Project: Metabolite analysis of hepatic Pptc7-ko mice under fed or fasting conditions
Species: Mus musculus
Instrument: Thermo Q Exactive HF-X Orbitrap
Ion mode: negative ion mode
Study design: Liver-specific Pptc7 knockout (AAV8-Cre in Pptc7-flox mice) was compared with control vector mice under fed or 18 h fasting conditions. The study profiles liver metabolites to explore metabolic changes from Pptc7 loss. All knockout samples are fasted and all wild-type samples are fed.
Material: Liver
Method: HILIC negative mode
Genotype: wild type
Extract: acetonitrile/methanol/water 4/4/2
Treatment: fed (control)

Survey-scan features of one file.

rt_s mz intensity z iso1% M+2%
645 657.1242 5.8e5 - - -
646 133.3894 6.8e5 3 42 -
646 211.0372 6.5e5 - - -
646 386.9691 3.0e6 1 15 -
646 274.0252 1.9e6 - - -
646 215.0167 6.0e5 - - -
646 132.5568 6.0e5 - - -
647 331.9475 2.5e6 - - -
647 535.0372 2.4e6 1 19 -
647 289.0174 7.8e5 - - -
647 174.9696 6.5e5 - - -
647 267.0356 5.3e5 - - -
647 72.9920 3.9e6 - - -
647 133.4699 8.5e5 3 44 -
647 90.0267 7.5e5 - - -
647 217.9914 6.6e5 - - -
647 100.9326 5.6e5 - - -
648 232.9390 2.7e6 - - -
648 123.9010 1.0e6 - - -
648 618.0853 6.4e5 - - -
648 116.9334 5.1e5 - - -
648 132.9858 4.4e6 1 5 -
648 355.0880 3.3e6 - - -
648 131.0453 3.2e6 - - -
648 134.8934 1.8e6 - - -
648 231.0983 1.3e6 - - -
648 208.9339 1.2e6 - - -
648 373.0385 1.2e6 - - -
648 235.9534 1.0e6 - - -
648 146.9648 8.6e5 - - -
648 262.0931 8.3e5 - - -
648 216.0984 6.8e5 - - -
648 126.9483 5.9e5 - - -
648 136.8904 5.6e5 - - -
648 155.1241 5.2e5 - - -
649 310.9019 1.9e6 - - -
649 84.9501 1.9e6 - - -
649 235.9913 1.9e6 - - -
649 333.0587 8.9e5 - - -
650 314.9650 3.4e6 1 12 7
650 133.1144 2.6e6 - - -
650 317.1351 1.7e6 1 15 -
650 292.8913 1.6e6 - - -
650 426.9125 1.4e6 - - -
650 348.9354 1.3e6 - - -
650 444.9234 1.2e6 1 27 -
650 400.0487 8.1e5 - - -
650 144.0769 7.8e5 - - -
650 207.9551 2.8e6 - - -
650 133.1110 1.9e6 - - -
650 330.0140 9.1e5 2 30 -
650 313.9688 8.4e5 - - -
650 574.0591 8.2e5 - - -
650 370.8685 6.7e5 1 29 -
650 113.0346 6.5e5 - - -
651 145.9307 1.9e6 - - -
651 272.8830 1.3e6 - - -
651 146.1575 9.7e5 - - -
651 564.1790 9.7e5 - - -
651 584.0206 8.4e5 - - -
651 146.0789 8.2e5 - - -
651 603.0037 7.8e5 - - -
651 369.0021 5.9e5 - - -
651 565.9046 5.1e5 - - -
651 643.0250 3.8e6 1 22 9
651 282.5217 2.8e6 2 34 -
651 170.0118 2.0e6 - - -
651 156.0268 1.7e6 - - -
651 721.0023 1.5e6 1 35 -
651 422.0871 1.3e6 - - -
651 278.0878 9.3e5 - - -
651 247.9897 7.0e5 - - -
651 564.8011 6.9e5 - - -
651 306.1191 6.9e5 - - -
651 272.0540 6.5e5 - - -
651 323.0280 6.3e5 - - -
652 593.0430 1.8e6 - - -
652 462.0316 1.4e6 - - -
652 234.0616 5.5e5 - - -
652 323.0805 5.3e5 - - -
652 279.0719 1.2e6 - - -
652 217.0825 8.8e5 - - -
652 85.0284 5.1e5 - - -
653 268.0495 5.2e6 1 9 -
653 247.0932 3.7e6 1 15 -
653 168.0269 2.4e6 - - -
653 485.1017 1.4e6 - - -
653 147.0420 1.2e6 - - -
653 221.0662 1.1e6 - - -
653 228.0485 1.1e6 - - -
653 245.9708 9.6e5 - - -
653 428.0432 9.1e5 - - -
653 535.0375 8.3e5 - - -
653 315.0808 8.1e5 - - -
653 424.0852 7.1e5 - - -
653 242.0468 7.0e5 - - -
653 320.0107 6.9e5 - - -
653 183.9700 6.7e5 - - -
653 369.0672 6.1e5 - - -
653 254.9909 4.5e6 1 9 -
653 613.1400 2.3e6 1 25 -
653 406.0923 1.4e6 - - -
653 177.0396 9.9e5 - - -
653 624.5657 9.3e5 2 39 -
653 809.1552 8.1e5 - - -
654 114.0187 1.0e6 - - -
654 265.0564 5.8e5 - - -
654 132.9860 1.6e6 - - -
654 394.1256 6.7e5 - - -
654 229.5343 5.4e5 - - -
655 460.0766 3.4e6 1 18 -
655 133.1113 3.0e6 - - -
655 662.6034 2.6e6 - - -
655 88.9870 7.5e5 - - -
655 408.0110 6.3e5 - - -
655 744.1053 5.4e5 - - -
656 96.9751 1.6e6 - - -
656 72.9920 1.4e6 - - -
656 562.0359 1.0e6 - - -
656 377.1130 6.7e5 - - -
656 135.0129 6.4e5 - - -
656 155.1243 5.2e5 - - -
656 684.0840 5.1e5 - - -
656 195.0503 4.8e6 1 8 -
656 254.9814 3.5e6 - - -
656 380.1018 1.6e6 1 19 -
656 274.1045 7.7e5 - - -
656 78.9577 7.5e5 - - -
656 96.9685 5.6e5 - - -
657 135.0289 2.5e6 - - -
657 133.0423 1.4e6 - - -
657 209.0297 1.7e6 - - -
657 165.0396 1.5e6 - - -
657 350.0914 1.4e6 - - -
657 368.0375 7.5e5 - - -
657 171.0056 6.7e5 - - -
658 258.0381 4.1e6 1 6 -
658 134.0461 1.9e6 - - -
658 78.9579 1.5e6 - - -
658 267.0541 9.7e5 - - -
658 428.0585 5.1e6 1 12 -
658 445.9807 3.2e6 1 23 -
658 554.1362 2.3e6 1 26 -
658 120.9702 1.4e6 - - -
658 480.0773 1.1e6 1 19 -
658 357.1038 1.0e6 - - -
658 715.1003 1.0e6 1 27 -
658 450.0286 6.5e5 - - -
658 207.0141 5.5e5 - - -
659 621.0376 3.7e6 1 15 -
659 345.6390 3.0e6 - - -
659 175.0352 1.9e6 - - -
659 753.0857 1.4e6 1 24 -
659 698.1611 1.4e6 1 21 -
659 346.4801 1.2e6 - - -
659 341.0908 9.8e5 - - -
659 336.0755 9.3e5 - - -
659 653.1400 7.5e5 - - -
659 523.9577 7.0e5 - - -
659 342.5573 6.1e5 2 30 -
659 120.9703 4.6e6 - - -
659 132.9139 4.4e6 - - -
659 133.1113 2.7e6 - - -
659 71.0128 2.4e6 - - -
659 520.0208 2.1e6 1 18 -
659 346.4665 1.9e6 - - -
659 310.0149 1.8e6 2 21 -
659 72.9920 1.4e6 - - -
659 343.0210 1.3e6 - - -
659 154.8757 9.6e5 - - -
659 402.9944 7.5e5 - - -
659 321.1299 6.9e5 - - -
659 396.9976 6.3e5 - - -
659 687.0507 6.1e5 - - -
659 528.0068 5.4e5 - - -
660 597.9986 1.1e6 - - -
660 419.0136 9.3e5 2 32 -
660 217.0712 5.3e5 - - -
660 675.9757 5.3e5 - - -
661 331.1258 4.7e6 1 14 -
661 313.9307 2.0e6 - - -
661 579.9873 1.0e6 1 27 -
661 236.9528 8.3e5 - - -
661 173.0559 7.0e5 - - -
661 237.9498 5.8e5 - - -
661 286.9119 5.5e5 - - -
661 208.9340 3.9e6 - - -
661 210.9311 1.5e6 - - -
661 146.9650 1.3e6 - - -
661 114.9352 8.6e5 - - -
661 256.9190 5.8e5 - - -
661 313.1150 5.2e5 - - -
662 116.9275 3.8e6 - - -
662 272.8830 3.7e6 - - -
662 297.0647 2.7e6 - - -
662 264.1087 8.4e5 - - -
662 273.8829 8.4e5 - - -
662 322.0598 7.8e5 - - -
662 365.1199 5.1e5 - - -
662 101.0234 5.1e6 - - -
